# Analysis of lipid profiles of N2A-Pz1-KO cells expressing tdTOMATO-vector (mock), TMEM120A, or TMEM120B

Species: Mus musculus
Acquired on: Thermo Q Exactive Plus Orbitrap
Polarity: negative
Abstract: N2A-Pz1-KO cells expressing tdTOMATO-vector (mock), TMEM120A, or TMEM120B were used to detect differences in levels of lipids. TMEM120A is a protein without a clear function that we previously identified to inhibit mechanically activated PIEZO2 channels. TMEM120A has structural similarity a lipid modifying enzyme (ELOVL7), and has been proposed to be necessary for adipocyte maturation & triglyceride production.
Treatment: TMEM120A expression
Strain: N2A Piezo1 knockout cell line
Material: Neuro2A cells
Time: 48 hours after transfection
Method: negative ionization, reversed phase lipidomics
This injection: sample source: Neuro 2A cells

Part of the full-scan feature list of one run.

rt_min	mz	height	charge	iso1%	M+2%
13.44	1141.2392	8.9e4	-	-	-
13.44	492.8885	7.3e4	-	-	-
13.44	751.5144	5.8e4	-	-	-
13.44	820.6083	5.7e4	-	-	-
13.44	397.3684	5.1e4	-	-	-
13.45	572.4626	2.0e5	1	42	-
13.45	658.4086	1.3e5	-	-	-
13.45	865.3122	1.1e5	-	-	-
13.45	797.5165	9.7e4	-	-	-
13.45	812.5843	8.7e4	-	-	-
13.45	794.5301	7.2e4	-	-	-
13.45	757.5028	6.9e4	-	-	-
13.45	233.0453	5.5e4	-	-	-
13.45	225.1495	5.0e4	-	-	-
13.46	903.5989	2.7e5	-	-	-
13.46	502.4190	2.2e5	-	-	-
13.46	829.5974	1.8e5	-	-	-
13.46	545.3841	1.3e5	-	-	-
13.46	560.4627	1.3e5	1	37	-
13.46	579.3937	1.2e5	-	-	-
13.46	774.5377	1.2e5	-	-	-
13.46	753.5770	8.5e4	-	-	-
13.46	623.4810	8.1e4	-	-	-
13.46	995.6472	6.7e4	-	-	-
13.46	504.3902	6.3e4	-	-	-
13.47	488.8946	1.8e5	-	-	-
13.47	900.6357	9.8e4	-	-	-
13.47	674.4052	9.5e4	-	-	-
13.47	844.5143	9.3e4	-	-	-
13.47	768.2941	8.1e4	-	-	-
13.47	313.0783	7.0e4	-	-	-
13.47	815.5290	6.6e4	-	-	-
13.47	279.1634	5.2e4	-	-	-
13.47	473.2822	5.0e4	-	-	-
13.47	876.6360	2.9e5	1	55	-
13.47	488.3789	1.8e5	-	-	-
13.47	720.4833	1.8e5	1	40	-
13.47	855.2472	1.7e5	1	38	33
13.47	829.5807	1.7e5	-	-	-
13.47	592.3979	1.6e5	-	-	-
13.47	823.5707	1.5e5	-	-	-
13.47	219.0274	1.4e5	-	-	-
13.47	797.6058	1.3e5	1	49	-
13.47	634.3725	1.1e5	-	-	-
13.47	894.6288	1.0e5	-	-	-
13.47	899.6044	9.7e4	-	-	-
13.47	750.5116	8.5e4	-	-	-
13.47	755.9565	6.7e4	-	-	-
13.47	828.2258	5.8e4	-	-	-
13.47	737.5706	5.3e4	-	-	-
13.47	206.0070	4.7e4	-	-	-
13.48	819.5522	2.7e5	-	-	-
13.48	535.3598	2.6e5	-	-	-
13.48	799.5705	2.5e5	-	-	-
13.48	509.3375	2.4e5	-	-	-
13.48	948.5988	1.7e5	-	-	-
13.48	608.3926	1.6e5	-	-	-
13.48	527.4312	1.4e5	-	-	-
13.48	529.2792	1.3e5	-	-	-
13.48	492.3496	1.2e5	-	-	-
13.48	217.0347	9.0e4	-	-	-
13.48	718.4673	9.0e4	-	-	-
13.48	736.5495	8.9e4	-	-	-
13.48	567.3557	8.8e4	-	-	-
13.48	563.3710	8.5e4	-	-	-
13.48	722.2933	7.9e4	-	-	-
13.48	719.5050	7.3e4	-	-	-
13.48	792.2501	7.2e4	-	-	-
13.48	585.3788	7.1e4	-	-	-
13.48	929.6132	6.1e4	-	-	-
13.48	270.2518	5.1e4	-	-	-
13.49	464.3346	2.7e5	1	20	80
13.49	621.5827	2.4e5	-	-	-
13.49	863.3327	2.3e5	1	45	-
13.49	618.3776	2.0e5	1	33	-
13.49	218.0310	1.7e5	-	-	-
13.49	485.2725	1.7e5	1	48	-
13.49	904.6048	1.4e5	-	-	-
13.49	508.3413	1.1e5	-	-	-
13.49	644.3930	8.0e4	-	-	-
13.49	558.3638	7.9e4	-	-	-
13.49	293.1792	6.9e4	-	-	-
13.49	534.3630	6.4e4	-	-	-
13.50	816.2942	3.0e5	1	40	-
13.50	886.5817	1.6e5	-	-	-
13.50	490.8916	1.3e5	-	-	-
13.50	587.3713	1.0e5	-	-	-
13.50	533.3820	8.1e4	-	-	-
13.50	267.1436	7.5e4	-	-	-
13.50	495.3628	7.3e4	-	-	-
13.50	780.5340	7.2e4	-	-	-
13.50	584.5166	6.4e4	-	-	-
13.51	820.5121	2.1e5	1	53	-
13.51	721.2901	1.4e5	-	-	-
13.51	537.3598	1.3e5	-	-	-
13.51	835.5912	1.2e5	-	-	-
13.51	486.8975	1.1e5	-	-	-
13.51	787.5774	1.1e5	-	-	-
13.51	305.0230	9.5e4	-	-	-
13.51	435.3146	8.3e4	-	-	-
13.51	843.5549	8.1e4	-	-	-
13.51	949.6021	8.0e4	-	-	-
13.51	745.5203	6.1e4	-	-	-
13.51	313.1643	5.7e4	-	-	-
13.51	724.5204	5.7e4	-	-	-
13.52	694.2714	2.9e5	1	33	43
13.52	796.5128	2.1e5	-	-	-
13.52	337.2359	2.0e5	-	-	-
13.52	312.1718	2.0e5	-	-	-
13.52	430.8706	1.9e5	-	-	-
13.52	762.5681	1.8e5	-	-	-
13.52	859.5908	1.8e5	-	-	-
13.52	780.2508	1.3e5	-	-	-
13.52	814.5255	1.2e5	-	-	-
13.52	432.8676	1.0e5	-	-	-
13.52	818.5508	9.4e4	-	-	-
13.52	239.0596	9.2e4	-	-	-
13.52	562.3747	8.9e4	-	-	-
13.52	864.6367	8.4e4	-	-	-
13.52	375.3034	7.9e4	-	-	-
13.52	477.3714	7.7e4	-	-	-
13.52	567.8581	7.5e4	-	-	-
13.52	836.3144	7.5e4	-	-	-
13.52	379.2519	6.9e4	-	-	-
13.52	678.4365	6.9e4	-	-	-
13.52	521.3594	6.8e4	-	-	-
13.52	807.5532	6.0e4	-	-	-
13.52	519.3640	5.8e4	-	-	-
13.53	648.4970	2.5e5	1	35	-
13.53	586.3750	1.2e5	-	-	-
13.53	204.0359	1.2e5	-	-	-
13.53	807.2691	1.0e5	-	-	-
13.53	870.5297	8.1e4	-	-	-
13.53	580.3636	7.4e4	-	-	-
13.53	593.5873	7.3e4	-	-	-
13.53	232.0489	5.6e4	-	-	-
13.53	265.0481	5.4e4	-	-	-
13.53	815.5990	5.3e4	-	-	-
13.54	426.8765	1.4e5	-	-	-
13.54	401.3442	8.3e4	-	-	-
13.54	905.6119	7.8e4	-	-	-
13.54	662.4395	7.6e4	-	-	-
13.54	723.5171	2.9e5	-	-	-
13.54	824.5824	2.9e5	1	56	-
13.54	736.4779	2.8e5	1	49	-
13.54	868.2256	2.7e5	1	38	-
13.54	834.5880	2.0e5	-	-	-
13.54	556.5139	1.3e5	-	-	-
13.54	726.5079	1.2e5	-	-	-
13.54	594.3409	9.8e4	-	-	-
13.54	401.3190	8.9e4	-	-	-
13.54	233.0453	7.4e4	-	-	-
13.54	872.6225	7.3e4	-	-	-
13.54	510.3406	7.2e4	-	-	-
13.54	806.3011	6.0e4	-	-	-
13.54	1162.7404	5.7e4	-	-	-
13.55	867.2327	2.8e5	-	-	-
13.55	846.5302	2.5e5	1	49	-
13.55	924.5967	2.0e5	1	78	-
13.55	421.3298	1.9e5	-	-	-
13.55	920.6250	1.9e5	1	65	-
13.55	558.4849	1.8e5	1	27	-
13.55	894.2511	1.6e5	-	-	-
13.55	578.3463	1.2e5	-	-	-
13.55	622.5861	1.1e5	-	-	-
13.55	531.4656	1.0e5	-	-	-
13.55	976.6143	7.3e4	-	-	-
13.55	845.5698	7.2e4	-	-	-
13.55	389.2695	7.0e4	-	-	-
13.55	708.5468	6.9e4	-	-	-
13.55	298.1562	5.8e4	-	-	-
13.55	783.5184	5.7e4	-	-	-
13.56	752.5400	1.6e5	1	68	-
13.56	447.3454	1.5e5	-	-	-
13.56	838.5998	1.5e5	1	56	-
13.56	609.9018	8.1e4	-	-	-
13.56	499.4728	7.9e4	-	-	-
13.56	592.5752	7.8e4	-	-	-
13.56	912.5970	6.1e4	-	-	-
13.56	523.3308	6.0e4	-	-	-
13.56	431.0477	4.9e4	-	-	-
13.56	528.4346	4.7e4	-	-	-
13.57	428.8735	2.3e5	-	-	-
13.57	513.4885	1.7e5	-	-	-
13.57	780.3328	1.0e5	-	-	-
13.57	718.5400	7.2e4	-	-	-
13.58	768.5342	2.9e5	1	50	34
13.58	728.5333	1.5e5	-	-	-
13.58	871.6186	1.2e5	-	-	-
13.58	914.6515	8.3e4	-	-	-
13.58	763.5716	8.2e4	-	-	-
13.58	833.6020	7.5e4	-	-	-
13.58	901.6200	5.3e4	-	-	-
13.58	445.3510	5.3e4	-	-	-
13.58	919.6782	5.2e4	-	-	-
13.59	393.3736	2.8e5	1	40	-
13.59	801.5861	1.1e5	-	-	-
13.59	471.3668	8.6e4	-	-	-
13.59	201.0255	6.6e4	-	-	-
13.60	934.6383	2.4e5	1	51	-
13.60	650.4035	2.2e5	-	-	-
13.60	851.6037	1.5e5	-	-	-
13.60	818.0189	8.2e4	1	50	-
13.60	253.1445	6.2e4	-	-	-
13.60	719.5424	4.8e4	-	-	-
13.60	591.5717	1.9e5	-	-	-
13.60	1129.7450	1.5e5	2	99	-
13.60	838.6212	1.1e5	1	49	-
13.60	427.3599	1.1e5	-	-	-
13.60	796.5891	8.7e4	-	-	-
13.60	962.3321	7.8e4	-	-	-
13.60	771.5345	6.7e4	-	-	-
13.60	284.2594	6.1e4	-	-	-
13.60	471.4225	5.0e4	-	-	-
13.61	884.6029	1.1e5	1	48	-
13.61	465.0087	8.7e4	-	-	-
13.61	822.5282	6.1e4	-	-	-
13.61	421.4049	6.0e4	-	-	-
13.62	795.5525	3.1e5	-	-	-
13.62	786.6125	2.0e5	1	45	-
13.62	1098.9084	5.4e4	-	-	-
13.63	1142.7528	1.9e5	1	107	-
13.63	482.3273	1.1e5	-	-	-
13.63	514.4918	6.3e4	-	-	-
13.63	241.0197	6.1e4	-	-	-
13.63	241.1445	6.1e4	-	-	-
13.63	211.1339	5.6e4	-	-	-
13.63	477.0273	5.6e4	-	-	-
13.63	313.0783	5.2e4	-	-	-
13.63	893.2820	5.0e4	-	-	-
13.64	804.6042	2.9e5	-	-	-
13.64	822.5703	2.4e5	-	-	-
13.64	952.2902	2.2e5	1	60	-
13.64	511.4841	1.2e5	-	-	-
13.64	625.4968	7.6e4	-	-	-
13.64	470.3705	7.0e4	-	-	-
13.64	1124.9230	6.4e4	-	-	-
13.64	389.2697	5.6e4	-	-	-
13.64	983.6038	4.9e4	-	-	-
13.65	882.6164	1.5e5	-	-	-
13.65	668.4557	8.2e4	1	55	-
13.65	918.5556	7.7e4	-	-	-
13.65	881.6605	5.8e4	-	-	-
13.65	513.4133	5.4e4	-	-	-
13.66	696.4884	2.4e5	1	45	-
13.66	816.6327	2.0e5	-	-	-
13.66	828.6041	1.4e5	-	-	-
13.66	960.6572	6.4e4	-	-	-
13.66	289.0305	6.0e4	-	-	-
13.66	1143.2550	2.4e5	-	-	-
13.66	952.2667	1.9e5	-	-	-
13.66	796.5495	1.4e5	1	63	-
13.66	288.9942	8.9e4	-	-	-
13.66	1042.8443	8.9e4	-	-	-
13.66	1014.8138	5.9e4	-	-	-
13.66	788.9773	4.7e4	-	-	-
13.67	259.9992	1.4e5	-	-	-
13.67	515.4294	6.1e4	-	-	-
13.68	537.4977	9.2e4	-	-	-
13.68	982.6011	8.1e4	-	-	-
13.68	288.9976	7.4e4	-	-	-
13.69	902.8571	1.1e5	-	-	-
13.69	1164.7558	7.2e4	-	-	-
13.69	270.2519	6.9e4	-	-	-
13.69	818.8531	5.4e4	-	-	-
13.70	677.5524	2.3e5	-	-	-
13.70	776.5261	1.7e5	-	-	-
13.70	793.5454	1.7e5	-	-	-
13.70	327.1800	8.7e4	-	-	-
13.71	745.5362	1.9e5	-	-	-
13.71	877.6191	1.7e5	-	-	-
13.71	297.2796	9.2e4	-	-	-
13.71	215.1288	8.8e4	-	-	-
13.72	758.2906	2.3e5	-	-	-
13.72	703.5124	2.2e5	-	-	-
13.72	537.5076	2.1e5	-	-	-
13.72	367.3490	2.0e5	-	-	-
13.72	411.3841	1.9e5	-	-	-
13.72	662.5208	9.9e4	-	-	-
13.72	805.6089	7.4e4	-	-	-
13.72	215.0923	7.3e4	-	-	-
13.72	723.4995	6.4e4	-	-	-
13.73	820.7774	1.5e5	-	-	-
13.73	1178.7874	1.3e5	-	-	-
13.73	315.2538	1.0e5	-	-	-
13.73	702.5077	2.8e5	-	-	-
13.73	536.4944	1.6e5	-	-	-
13.73	337.3110	1.4e5	-	-	-
13.73	961.5248	1.4e5	-	-	-
13.73	425.3633	1.3e5	-	-	-
13.73	309.2797	1.1e5	-	-	-
13.73	211.0975	1.1e5	-	-	-
13.73	271.2278	9.7e4	-	-	-
13.73	417.3220	6.6e4	-	-	-
13.74	661.5174	2.0e5	-	-	-
13.74	392.3613	2.0e5	-	-	-
13.74	905.6700	1.9e5	-	-	-
13.74	293.1755	1.5e5	-	-	-
13.74	651.4067	1.4e5	-	-	-
13.74	806.3000	1.2e5	-	-	-
13.75	800.5839	2.6e5	1	57	-
13.75	453.3946	2.3e5	-	-	-
13.75	960.3527	1.9e5	-	-	-
13.75	257.2396	1.8e5	-	-	-
13.75	269.2122	1.5e5	-	-	-
13.75	792.7474	1.5e5	-	-	-
13.75	678.2635	1.3e5	-	-	-
13.75	698.5139	1.3e5	-	-	-
13.75	829.5966	1.2e5	-	-	-
13.75	820.0661	1.0e5	-	-	-
13.76	687.5348	2.3e5	-	-	-
13.76	661.5558	2.3e5	1	45	-
13.76	297.2432	1.5e5	-	-	-
13.76	382.3767	8.9e4	-	-	-
13.76	291.9885	6.4e4	-	-	-
13.77	778.2981	1.6e5	-	-	-
13.77	343.2851	1.4e5	-	-	-
13.77	267.1436	1.3e5	-	-	-
13.77	537.4975	1.3e5	-	-	-
13.77	312.2982	9.4e4	-	-	-
13.77	814.5427	8.9e4	-	-	-
13.77	279.2327	7.8e4	-	-	-
13.78	819.0624	2.2e5	-	-	-
13.78	692.5151	1.7e5	-	-	-
13.78	798.3036	1.6e5	-	-	-
13.78	857.6126	1.2e5	-	-	-
13.78	439.3789	1.1e5	-	-	-
13.78	213.1495	1.0e5	-	-	-
13.79	241.2172	2.7e5	-	-	-
13.79	880.6316	2.0e5	-	-	-
13.79	618.3774	1.4e5	-	-	-
13.79	465.3070	9.6e4	-	-	-
13.79	341.1954	8.7e4	-	-	-
13.79	391.3579	2.9e5	-	-	-
13.79	678.5558	1.4e5	-	-	-
13.80	524.0235	2.0e5	-	-	-
13.80	421.4048	1.4e5	-	-	-
13.80	327.1800	1.1e5	-	-	-
13.81	578.3461	1.2e5	-	-	-
13.81	473.2821	9.5e4	-	-	-
13.82	816.6144	2.9e5	-	-	-
13.82	277.1807	2.6e5	-	-	-
13.82	712.5301	1.6e5	-	-	-
13.82	213.1859	1.5e5	-	-	-
13.82	435.4205	1.1e5	-	-	-
13.83	689.5333	1.8e5	-	-	-
13.83	815.5652	1.4e5	-	-	-
13.83	282.2517	1.1e5	-	-	-
13.84	703.5288	2.5e5	-	-	-
13.84	599.5446	2.0e5	-	-	-
13.84	762.9646	1.6e5	-	-	-
13.84	738.2816	1.5e5	-	-	-
13.84	594.3785	1.1e5	-	-	-
13.85	340.2030	3.1e5	-	-	-
13.85	919.6293	2.6e5	1	71	-
13.85	764.5830	2.3e5	-	-	-
13.85	746.5513	2.2e5	-	-	-
13.85	636.4242	2.0e5	-	-	-
13.85	620.4295	1.7e5	-	-	-
13.85	881.6346	1.3e5	-	-	-
13.86	771.5561	2.1e5	-	-	-
13.86	729.5445	1.6e5	-	-	-
13.86	857.6124	1.6e5	-	-	-
13.86	207.0119	1.1e5	-	-	-
13.86	269.2121	9.7e4	-	-	-
13.86	770.5718	3.0e5	1	64	-
13.86	798.5282	2.6e5	-	-	-
13.86	848.6229	2.1e5	-	-	-
13.86	704.5242	1.1e5	-	-	-
13.87	253.2172	2.1e5	-	-	-
13.87	380.3613	1.2e5	-	-	-
13.87	886.5559	1.0e5	-	-	-
13.87	232.9753	1.0e5	-	-	-
13.87	279.2328	1.0e5	-	-	-
13.88	610.5417	2.9e5	-	-	-
13.88	820.5649	2.8e5	-	-	-
13.88	847.5852	2.4e5	1	52	-
13.88	285.2708	2.4e5	-	-	-
13.88	664.6325	2.1e5	-	-	-
13.88	840.6161	1.5e5	-	-	-
13.88	313.1644	1.3e5	-	-	-
13.88	765.5860	1.1e5	-	-	-
13.88	389.2694	6.8e4	-	-	-
13.89	860.6034	2.5e5	1	73	-
13.89	211.0975	1.4e5	-	-	-
13.90	775.5691	8.3e4	-	-	-
13.90	312.2982	7.6e4	-	-	-
13.91	663.6293	3.0e5	-	-	-
13.91	856.6098	2.3e5	-	-	-
13.91	872.5459	1.7e5	-	-	-
13.91	473.3996	1.5e5	-	-	-
13.91	857.6317	1.1e5	-	-	-
13.91	755.5598	8.7e4	-	-	-
13.91	841.6182	7.6e4	-	-	-
13.92	824.5429	2.8e5	-	-	-
13.92	293.1792	1.3e5	-	-	-
13.92	647.4653	1.1e5	-	-	-
13.92	835.5326	1.0e5	-	-	-
13.92	727.5321	9.1e4	-	-	-
13.92	765.8676	6.8e4	-	-	-
